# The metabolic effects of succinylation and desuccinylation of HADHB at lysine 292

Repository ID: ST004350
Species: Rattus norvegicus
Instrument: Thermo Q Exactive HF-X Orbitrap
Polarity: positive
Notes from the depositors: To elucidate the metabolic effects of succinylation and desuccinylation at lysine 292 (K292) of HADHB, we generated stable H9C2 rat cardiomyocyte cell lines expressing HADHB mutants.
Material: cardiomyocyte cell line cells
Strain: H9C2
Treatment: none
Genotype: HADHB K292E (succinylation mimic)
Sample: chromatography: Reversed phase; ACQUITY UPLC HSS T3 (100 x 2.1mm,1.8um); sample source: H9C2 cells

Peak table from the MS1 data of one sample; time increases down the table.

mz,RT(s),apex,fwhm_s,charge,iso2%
602.5720,45,5.2e6,4,-,-
612.5561,45,5.2e6,4,1,57
510.6215,45,5.1e6,4,-,-
898.3625,45,5.0e6,4,-,-
706.5261,45,4.5e6,11,-,-
398.9875,45,4.4e6,7,-,-
738.4606,45,4.4e6,3,-,-
590.6135,45,4.3e6,13,-,-
280.0925,45,4.3e6,5,-,-
276.7883,45,4.2e6,6,-,-
862.4363,45,4.2e6,5,-,-
288.7686,45,3.9e6,3,-,-
670.5158,45,3.7e6,4,-,-
694.5453,45,3.7e6,11,-,-
708.5255,45,3.4e6,13,-,-
496.6444,45,3.3e6,6,-,-
560.5921,45,3.2e6,5,-,-
462.6435,45,3.0e6,4,-,-
343.8619,45,3.0e6,15,-,-
403.8178,45,2.7e6,8,-,-
438.6842,45,2.7e6,4,-,-
516.9018,45,2.5e6,6,-,-
100.9174,45,2.4e6,13,-,-
346.7272,45,2.4e6,4,-,-
954.3239,45,2.3e6,4,-,-
507.7955,45,2.3e6,4,-,-
461.7756,45,2.1e6,14,-,-
938.3704,45,2.1e6,4,-,-
416.7310,45,2.1e6,13,-,-
286.7718,45,1.7e6,4,-,-
229.9411,45,1.7e6,4,-,-
156.8772,46,6.7e6,6,-,-
264.0145,46,5.8e6,6,-,-
341.0288,46,5.8e6,4,-,-
588.6136,46,4.8e6,4,-,-
274.8387,46,4.7e6,12,-,-
400.9840,46,4.1e6,5,-,-
456.9447,46,4.0e6,5,-,-
650.5649,46,4.0e6,4,-,-
474.6922,46,3.9e6,12,-,-
